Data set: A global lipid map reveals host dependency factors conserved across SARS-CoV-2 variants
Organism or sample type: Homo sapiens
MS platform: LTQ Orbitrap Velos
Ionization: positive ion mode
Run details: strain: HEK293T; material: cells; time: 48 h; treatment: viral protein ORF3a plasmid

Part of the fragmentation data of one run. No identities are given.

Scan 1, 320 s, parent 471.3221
m/e | 413.1484 | 333.3015 | 332.3276 | 454.4193 | 411.0033
intensity | 100 | 98 | 13 | 5 | 5

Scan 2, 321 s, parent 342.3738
m/e | 282.3371 | 324.3530 | 240.2531 | 325.3430 | 188.0751 | 145.0410 | 227.0882 | 306.2665 | 158.2014 | 301.1792 | 174.1039 | 281.2583 | 199.2157 | 310.2706 | 299.2751 | 246.2544 | 260.2708 | 270.2686 | 167.0305 | 314.3435
intensity | 100 | 71 | 58 | 42 | 19 | 18 | 16 | 13 | 12 | 9 | 9 | 8 | 7 | 7 | 6 | 6 | 6 | 6 | 6 | 4

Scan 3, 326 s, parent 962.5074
m/e | 924.5026 | 926.6755 | 918.5458 | 903.0125 | 614.4786 | 944.0618 | 852.6403 | 481.9025 | 944.7988 | 880.3995 | 394.4796 | 886.7161 | 777.4753 | 960.2512 | 817.5352 | 748.1880 | 720.2112 | 912.9817 | 828.1276 | 868.7018 | 447.2498 | 919.2093 | 894.4534 | 906.1976 | 646.0645 | 728.3619 | 569.5807 | 736.1083
intensity | 100 | 41 | 38 | 33 | 22 | 22 | 21 | 20 | 18 | 17 | 17 | 16 | 13 | 12 | 12 | 12 | 12 | 10 | 10 | 9 | 9 | 9 | 8 | 7 | 7 | 5 | 4 | 4

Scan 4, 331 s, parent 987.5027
m/e | 671.4682 | 929.5831 | 970.4937 | 905.3030 | 944.4747 | 924.4778 | 927.3657 | 871.3126 | 938.6024 | 755.6119 | 969.8575 | 925.8738 | 761.5468 | 952.6069 | 894.3494 | 913.5456 | 928.4435 | 669.3893 | 436.1110 | 915.2210 | 591.4257 | 804.3630 | 902.5405 | 495.5115 | 971.1539 | 772.1312 | 545.5566 | 657.4331
intensity | 100 | 53 | 40 | 35 | 30 | 26 | 24 | 21 | 20 | 20 | 20 | 17 | 15 | 15 | 14 | 13 | 12 | 12 | 12 | 11 | 10 | 10 | 8 | 7 | 7 | 7 | 6 | 6

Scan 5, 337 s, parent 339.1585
m/e | 142.9039 | 302.3411 | 321.2973 | 297.2139 | 212.2513 | 265.2440 | 268.2749 | 153.1659 | 295.2172 | 279.0256 | 278.3386 | 277.3126 | 322.3379 | 296.3276 | 267.2818 | 154.1903 | 304.3666 | 229.0898 | 275.3125 | 245.2731 | 121.1586 | 135.1673
intensity | 100 | 46 | 31 | 12 | 11 | 9 | 8 | 8 | 8 | 7 | 7 | 7 | 6 | 6 | 5 | 4 | 4 | 3 | 3 | 3 | 3 | 3

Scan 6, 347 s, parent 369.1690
m/e | 309.3870 | 351.3883 | 327.1684 | 107.0126 | 350.3754 | 352.2336 | 142.9057 | 307.8961 | 199.0562 | 295.2939 | 334.3098 | 280.2976 | 154.0944 | 324.0630 | 251.1655 | 265.1824 | 175.0370 | 79.0878 | 195.2248 | 311.2481 | 99.0966 | 127.1509 | 135.0786 | 359.3348 | 215.2551 | 123.1452 | 157.0424 | 293.9406
intensity | 100 | 56 | 51 | 20 | 18 | 16 | 15 | 15 | 13 | 12 | 10 | 10 | 10 | 10 | 9 | 8 | 8 | 8 | 7 | 7 | 7 | 7 | 7 | 6 | 6 | 6 | 5 | 5

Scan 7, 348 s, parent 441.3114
m/e | 315.1859 | 383.1402 | 117.0630 | 423.4409 | 424.4109 | 291.3161 | 335.4024 | 269.2802 | 303.3616 | 283.3304
intensity | 100 | 99 | 28 | 12 | 8 | 6 | 5 | 4 | 4 | 3

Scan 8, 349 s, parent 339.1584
m/e | 142.9929 | 321.3143 | 303.3572 | 246.2343 | 302.3099 | 265.2968 | 296.3659 | 83.0613 | 330.7188 | 139.1774 | 267.1295 | 285.2983 | 181.2320 | 277.2385 | 128.1080 | 305.3750 | 169.2066
intensity | 100 | 61 | 35 | 35 | 31 | 25 | 18 | 10 | 7 | 5 | 5 | 4 | 4 | 4 | 4 | 4 | 4

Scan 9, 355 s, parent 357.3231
m/e | 339.3075 | 265.2299 | 283.3474 | 340.3574 | 297.2488 | 277.2802 | 326.2551 | 186.2010 | 227.2380 | 337.4199 | 243.2476 | 209.1057 | 147.0057 | 149.1493 | 338.4189 | 250.1870 | 245.2787 | 213.0789 | 315.3823 | 257.1889 | 203.1068 | 135.1179
intensity | 100 | 53 | 26 | 13 | 12 | 11 | 9 | 8 | 7 | 6 | 6 | 6 | 5 | 5 | 5 | 4 | 4 | 4 | 4 | 4 | 3 | 3

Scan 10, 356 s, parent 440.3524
m/e | 423.4230 | 422.2791 | 380.4058 | 328.1911 | 355.2420 | 397.1426 | 387.4394 | 146.1621 | 197.0788 | 360.0651 | 155.1957 | 102.1311
intensity | 100 | 23 | 14 | 14 | 6 | 5 | 5 | 5 | 4 | 4 | 4 | 3

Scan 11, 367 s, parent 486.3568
m/e | 469.3834 | 399.2062 | 468.2828 | 348.2865 | 360.3492 | 428.3776
intensity | 100 | 93 | 19 | 7 | 5 | 4

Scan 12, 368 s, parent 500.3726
m/e | 102.1281 | 359.2594
intensity | 100 | 3

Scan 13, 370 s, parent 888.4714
m/e | 493.2244 | 777.4324 | 703.4521 | 803.2394 | 830.4040 | 816.5870 | 853.0844 | 770.4045 | 801.5425 | 569.3701 | 806.4304 | 776.5929 | 713.3699 | 457.1787 | 736.7736 | 745.2670 | 522.4932 | 844.7248 | 870.5767 | 625.5981 | 238.2559 | 209.1043 | 618.1016 | 699.4365 | 780.4742 | 737.4330 | 580.3450 | 683.4625
intensity | 100 | 46 | 35 | 19 | 17 | 16 | 16 | 15 | 14 | 14 | 13 | 12 | 11 | 11 | 9 | 9 | 8 | 8 | 8 | 7 | 7 | 7 | 7 | 6 | 6 | 6 | 6 | 6

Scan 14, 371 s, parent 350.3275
m/e | 333.3181 | 218.1064 | 171.0858 | 332.3423 | 143.1433
intensity | 100 | 38 | 35 | 7 | 3

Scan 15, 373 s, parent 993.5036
m/e | 976.5103 | 950.5077 | 933.4749 | 951.5201 | 709.3804 | 895.4664 | 669.3014 | 975.5812
intensity | 100 | 81 | 27 | 13 | 11 | 7 | 7 | 5

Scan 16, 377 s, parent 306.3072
m/e | 213.1997 | 212.2122 | 91.0302 | 92.0892
intensity | 100 | 49 | 18 | 8

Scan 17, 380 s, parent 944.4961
m/e | 927.5906 | 734.6249 | 926.2908 | 909.6624 | 741.7852 | 809.8826 | 426.1922 | 935.7403 | 643.5129 | 916.5680 | 759.4902 | 719.5032 | 610.4088 | 814.5048 | 739.6122 | 664.5164 | 901.6163 | 654.4382 | 665.4636 | 923.8494 | 849.3563 | 859.5190 | 609.5119 | 794.8340 | 419.3522 | 685.5148 | 815.5558 | 890.7668
intensity | 100 | 13 | 13 | 12 | 9 | 9 | 9 | 7 | 6 | 6 | 6 | 6 | 6 | 6 | 5 | 5 | 5 | 5 | 4 | 4 | 4 | 4 | 4 | 3 | 3 | 3 | 3 | 3

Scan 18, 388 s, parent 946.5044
m/e | 929.5646 | 928.4748 | 937.7142 | 911.3114 | 616.3152 | 649.2585 | 622.5999 | 916.6613 | 817.2891 | 383.3296 | 718.2228 | 607.4453 | 760.5250 | 742.6943 | 832.0993 | 326.2244 | 516.2662 | 530.3195 | 475.1541 | 761.5074 | 493.2899 | 885.7126 | 609.4438 | 861.4884 | 784.5972 | 282.1309 | 625.3357 | 378.9732
intensity | 100 | 28 | 22 | 19 | 16 | 15 | 10 | 8 | 8 | 7 | 7 | 7 | 6 | 6 | 5 | 5 | 5 | 5 | 5 | 4 | 4 | 4 | 4 | 4 | 4 | 3 | 3 | 3

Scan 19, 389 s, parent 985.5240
m/e | 949.5018 | 950.4785 | 893.6082 | 794.1692
intensity | 100 | 41 | 5 | 4

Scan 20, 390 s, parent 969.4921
m/e | 952.4921 | 951.5485 | 895.5068 | 953.3333 | 683.5340 | 534.2974 | 925.6964 | 922.6365 | 758.8645 | 784.4668 | 697.2867 | 687.5708 | 581.2716 | 926.5632 | 884.7856 | 234.1269 | 847.5926 | 819.4439 | 326.1980 | 940.2309 | 801.4509 | 835.3840 | 875.2330 | 780.0425 | 353.2354 | 909.4542 | 891.5953 | 841.3737
intensity | 100 | 73 | 53 | 32 | 30 | 25 | 21 | 20 | 20 | 19 | 19 | 18 | 17 | 17 | 16 | 16 | 16 | 15 | 15 | 13 | 13 | 12 | 12 | 12 | 12 | 12 | 11 | 11

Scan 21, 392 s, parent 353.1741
m/e | 142.9756 | 291.3028 | 335.3032 | 292.3036 | 336.3828 | 311.0570 | 221.0984 | 334.3612
intensity | 100 | 45 | 23 | 14 | 13 | 3 | 3 | 3

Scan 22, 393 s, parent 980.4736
m/e | 777.4477 | 511.3163 | 962.6577 | 493.4301 | 927.6561 | 677.3365 | 560.4906 | 734.5675 | 963.9410 | 795.3614 | 963.2923 | 876.8843 | 751.7246 | 290.1820 | 678.4725 | 588.3412 | 679.3586 | 790.4429 | 948.7292 | 952.3045 | 815.6666 | 209.1106 | 494.0356 | 829.4272 | 945.7368 | 815.0142 | 919.4047 | 926.1540
intensity | 100 | 86 | 69 | 51 | 38 | 28 | 25 | 24 | 23 | 21 | 21 | 20 | 19 | 18 | 16 | 16 | 15 | 15 | 14 | 14 | 14 | 12 | 12 | 11 | 11 | 10 | 9 | 8

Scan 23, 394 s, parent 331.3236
m/e | 270.2707 | 269.2676 | 268.2640
intensity | 100 | 34 | 14

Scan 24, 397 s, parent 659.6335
m/e | 330.3183 | 329.2538 | 641.6963 | 642.4858 | 410.3383 | 227.2509 | 585.4340 | 283.0202 | 598.3556 | 421.1666 | 533.1228 | 565.4998 | 335.8077 | 472.7730 | 270.3409 | 648.0377 | 615.4442 | 601.2974 | 351.3428 | 555.5428 | 362.2960 | 577.2700 | 435.3710 | 479.2658 | 508.4220 | 591.1724 | 239.0800 | 457.4178
intensity | 100 | 69 | 59 | 46 | 27 | 25 | 24 | 22 | 22 | 22 | 21 | 20 | 16 | 15 | 14 | 14 | 14 | 14 | 14 | 12 | 12 | 11 | 11 | 10 | 10 | 10 | 9 | 9

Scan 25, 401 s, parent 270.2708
m/e | 241.2559 | 252.2500 | 138.1505 | 251.3179 | 70.9839 | 111.0903 | 135.1702 | 242.2933 | 124.1110 | 191.0317 | 113.0919
intensity | 100 | 17 | 17 | 15 | 12 | 12 | 7 | 6 | 6 | 6 | 5

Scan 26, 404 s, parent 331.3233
m/e | 270.2708 | 269.2674 | 268.2638
intensity | 100 | 32 | 13

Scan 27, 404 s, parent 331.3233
m/e | 269.2710 | 270.2790 | 268.2812
intensity | 100 | 25 | 17

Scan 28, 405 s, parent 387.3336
m/e | 329.2315 | 369.3768 | 328.2945 | 312.3215 | 185.2033 | 175.2162 | 331.1301 | 218.9442 | 200.2162 | 334.3523 | 130.1016 | 302.9321 | 113.0946 | 195.0341 | 352.4193 | 215.1372 | 326.2804 | 370.2691 | 255.1347 | 275.1676 | 143.1907
intensity | 100 | 36 | 25 | 19 | 14 | 13 | 6 | 5 | 5 | 5 | 4 | 4 | 4 | 4 | 3 | 3 | 3 | 3 | 3 | 3 | 3

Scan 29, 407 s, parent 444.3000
m/e | 427.4112 | 426.5130 | 364.4374 | 318.3457 | 385.2996 | 366.3167 | 391.4364 | 425.4103 | 388.2888 | 302.3534 | 339.3803 | 402.3388 | 209.1836 | 330.3794 | 373.2799 | 408.2890 | 383.4072 | 151.1931 | 233.0654 | 356.3236 | 371.4204 | 428.3604 | 386.4760 | 337.3190 | 358.2803 | 362.3027 | 317.3556 | 266.2576
intensity | 100 | 36 | 16 | 13 | 11 | 11 | 10 | 9 | 8 | 8 | 7 | 6 | 6 | 6 | 6 | 5 | 5 | 5 | 5 | 5 | 4 | 4 | 4 | 4 | 3 | 3 | 3 | 3

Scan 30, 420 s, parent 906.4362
m/e | 703.3284 | 795.5053 | 824.4067 | 511.3127 | 419.3731 | 227.2261 | 848.5672 | 815.3604 | 888.4400 | 846.4896 | 590.3953 | 531.4948 | 485.4632 | 377.3536 | 441.2140 | 329.0934 | 265.1251 | 471.1869 | 643.3026 | 614.4404 | 788.4324 | 785.1984 | 743.8463 | 431.1996 | 512.5959 | 819.3768 | 704.0193 | 821.9512
intensity | 100 | 92 | 51 | 35 | 26 | 22 | 16 | 14 | 13 | 11 | 10 | 9 | 8 | 8 | 7 | 7 | 6 | 6 | 6 | 6 | 6 | 6 | 5 | 5 | 5 | 4 | 4 | 4

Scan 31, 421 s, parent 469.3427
m/e | 410.8049 | 411.4255 | 117.1149 | 452.3340 | 409.4268 | 451.4352 | 329.3067 | 325.3916 | 415.4536 | 387.2898 | 389.2296 | 385.3085 | 283.2140 | 427.2573 | 284.2648 | 233.2049 | 393.1786 | 330.1923
intensity | 100 | 87 | 63 | 39 | 23 | 18 | 13 | 8 | 7 | 7 | 6 | 5 | 5 | 4 | 4 | 4 | 3 | 3

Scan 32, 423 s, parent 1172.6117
m/e | 1061.4386 | 777.4522 | 493.2920 | 987.5163 | 703.3855 | 419.2882 | 1020.8602 | 1112.6638 | 853.5474 | 776.4365 | 609.3455 | 285.0949 | 893.5030 | 569.3011 | 1153.8914 | 1062.0911 | 1118.7115 | 1138.0966 | 1140.7076 | 1092.9812 | 928.6617 | 1114.5283 | 1030.3737 | 1129.0471 | 1021.5776 | 1157.2286 | 741.4408 | 753.9293
intensity | 100 | 85 | 53 | 42 | 25 | 17 | 13 | 12 | 10 | 9 | 9 | 9 | 8 | 6 | 6 | 6 | 6 | 5 | 5 | 4 | 4 | 4 | 4 | 4 | 4 | 4 | 4 | 4

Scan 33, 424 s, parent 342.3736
m/e | 324.2408 | 283.1174 | 314.3111 | 298.6929 | 325.3387 | 282.3115 | 201.1540 | 85.0933 | 225.2545 | 307.2596 | 268.2675 | 241.0313 | 88.0808 | 100.1164 | 284.1616 | 83.1014 | 300.1336 | 239.1877 | 184.9222 | 116.0720 | 138.1041 | 264.2544 | 250.7790 | 223.0298 | 253.1138 | 135.1043
intensity | 100 | 28 | 27 | 26 | 25 | 21 | 20 | 20 | 20 | 16 | 15 | 15 | 15 | 15 | 13 | 13 | 12 | 11 | 8 | 7 | 7 | 6 | 6 | 5 | 5 | 4

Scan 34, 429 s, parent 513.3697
m/e | 375.3018 | 455.1965 | 495.4626 | 373.9095 | 496.4757
intensity | 100 | 81 | 10 | 8 | 7

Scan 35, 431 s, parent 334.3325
m/e | 199.9779 | 90.0219 | 323.9984 | 249.1395 | 126.1364 | 110.1225 | 325.8137 | 296.3435 | 130.9281 | 93.0229
intensity | 100 | 79 | 75 | 74 | 72 | 70 | 66 | 62 | 61 | 58

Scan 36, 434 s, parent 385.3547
m/e | 327.3916 | 367.4373 | 325.3290 | 268.3108 | 349.3097 | 353.3928 | 363.4293 | 253.1961 | 129.0998 | 255.7287 | 326.0358 | 352.2115 | 368.3639 | 183.0162 | 234.2954 | 374.2596 | 155.0929 | 321.0451 | 122.9333 | 178.1536 | 241.2752
intensity | 100 | 22 | 11 | 10 | 10 | 9 | 7 | 7 | 5 | 5 | 5 | 5 | 5 | 5 | 4 | 4 | 3 | 3 | 3 | 3 | 3

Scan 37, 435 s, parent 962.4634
m/e | 945.3791 | 795.3569 | 927.4213 | 759.3136 | 511.2323 | 226.9871 | 569.3365 | 641.2136 | 325.0738 | 741.4631 | 475.2206 | 419.1877 | 609.3885 | 701.2490 | 661.3538 | 623.2906 | 946.1007 | 567.2842 | 943.7305 | 285.1686
intensity | 100 | 55 | 35 | 20 | 14 | 14 | 12 | 10 | 7 | 6 | 6 | 5 | 5 | 4 | 4 | 4 | 4 | 3 | 3 | 3

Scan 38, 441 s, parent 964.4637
m/e | 947.4738 | 797.4802 | 929.4749 | 759.6024 | 229.0930 | 569.3733 | 513.2567 | 946.5630 | 796.4553 | 743.5249 | 761.5309 | 945.5391 | 741.4116 | 835.4057 | 663.2144 | 643.3693 | 325.2733 | 476.3920 | 419.2778 | 609.4067 | 475.2958 | 285.2033 | 760.5863 | 571.3878 | 611.4451 | 457.1379 | 512.2376 | 703.3153
intensity | 100 | 62 | 47 | 34 | 22 | 21 | 17 | 14 | 13 | 13 | 13 | 10 | 10 | 9 | 9 | 8 | 8 | 7 | 7 | 6 | 6 | 6 | 6 | 6 | 5 | 5 | 5 | 5

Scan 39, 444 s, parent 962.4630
m/e | 945.3235 | 795.4133 | 927.4810 | 227.0978 | 759.3657 | 475.2651 | 511.2120 | 569.3647 | 327.2156 | 609.2131 | 641.4517 | 833.7075 | 661.4003 | 944.1160 | 325.1674 | 419.2059 | 945.9869 | 728.7531 | 741.5078 | 820.2480 | 643.2670 | 902.9992 | 877.3515 | 871.3652 | 760.2523 | 623.5029 | 903.7447 | 792.9191
intensity | 100 | 85 | 48 | 28 | 25 | 22 | 21 | 19 | 14 | 13 | 13 | 12 | 12 | 10 | 10 | 9 | 7 | 6 | 6 | 5 | 5 | 5 | 5 | 5 | 4 | 4 | 4 | 4

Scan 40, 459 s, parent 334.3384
m/e | 241.3066 | 91.0728 | 92.0809
intensity | 100 | 16 | 8

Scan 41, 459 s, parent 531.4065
m/e | 184.0739 | 185.0775 | 186.0784 | 104.1073
intensity | 100 | 37 | 24 | 5

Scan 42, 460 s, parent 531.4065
m/e | 184.0012 | 512.4156 | 513.3914 | 185.0070 | 186.0219
intensity | 100 | 68 | 40 | 30 | 12

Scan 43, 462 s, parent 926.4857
m/e | 741.4385 | 891.3989 | 475.3622 | 609.3882 | 909.5237 | 797.4313 | 325.2290 | 759.4767 | 327.2476 | 457.2320 | 285.2261 | 569.2542 | 473.3575 | 647.5022 | 419.2769 | 493.3615 | 873.5788 | 757.3777 | 515.3621 | 908.8729 | 745.4142 | 191.1567 | 623.4006 | 625.3899 | 621.3841 | 455.2383 | 605.4116 | 665.4636
intensity | 100 | 60 | 56 | 47 | 47 | 41 | 29 | 24 | 21 | 20 | 17 | 17 | 16 | 15 | 14 | 14 | 13 | 12 | 12 | 12 | 11 | 11 | 10 | 10 | 9 | 9 | 8 | 8

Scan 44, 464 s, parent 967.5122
m/e | 931.5164 | 932.4959 | 950.6648 | 949.7564 | 627.5574 | 875.6312 | 951.4984 | 910.3821
intensity | 100 | 65 | 4 | 4 | 4 | 3 | 3 | 3

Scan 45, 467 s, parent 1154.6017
m/e | 1137.7722 | 1043.5037 | 1119.7423 | 1025.5441 | 987.4891 | 759.4625 | 419.2537 | 853.4965 | 1137.0873 | 703.4143 | 741.4781 | 1003.4027 | 325.2479 | 327.3008 | 609.4127 | 569.4315 | 475.3035 | 833.5175 | 1119.0377 | 893.7151 | 893.0676 | 875.6326 | 835.5220 | 285.1331 | 985.7302 | 623.4658 | 799.4737 | 1013.2964
intensity | 100 | 90 | 71 | 48 | 44 | 39 | 32 | 31 | 28 | 27 | 24 | 23 | 21 | 15 | 14 | 14 | 11 | 11 | 11 | 8 | 7 | 7 | 5 | 5 | 5 | 4 | 4 | 4

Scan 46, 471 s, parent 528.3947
m/e | 184.0738 | 104.1072 | 511.3889 | 269.1903 | 368.7599 | 183.0921 | 496.7071 | 178.9028 | 461.2684 | 141.9743
intensity | 100 | 45 | 18 | 6 | 6 | 6 | 5 | 5 | 5 | 5

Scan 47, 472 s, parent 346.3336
m/e | 272.3380 | 135.1029 | 121.0403 | 328.2815 | 271.3081 | 149.1061 | 286.3276 | 81.0769 | 172.2026 | 122.1053 | 123.1143 | 156.1916 | 109.1249 | 136.1383 | 150.0616 | 153.1529 | 113.0842 | 139.1689 | 110.0677 | 114.1553 | 127.1616 | 178.1374
intensity | 100 | 35 | 27 | 20 | 20 | 19 | 12 | 11 | 11 | 9 | 7 | 7 | 6 | 6 | 5 | 4 | 4 | 4 | 4 | 4 | 3 | 3

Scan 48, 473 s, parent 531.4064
m/e | 184.0738 | 104.1072 | 185.0774 | 105.1105 | 512.3934 | 531.4019 | 186.0782
intensity | 100 | 43 | 27 | 11 | 10 | 7 | 7

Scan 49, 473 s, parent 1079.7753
m/e | 492.3091 | 104.1072 | 551.3829 | 146.9823
intensity | 100 | 66 | 46 | 4

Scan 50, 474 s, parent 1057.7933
m/e | 529.4009 | 184.0739 | 104.1073 | 511.3902
intensity | 100 | 72 | 51 | 14

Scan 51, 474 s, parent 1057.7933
m/e | 529.6821 | 632.4891 | 511.4752 | 528.7124 | 543.4449
intensity | 100 | 40 | 23 | 10 | 9
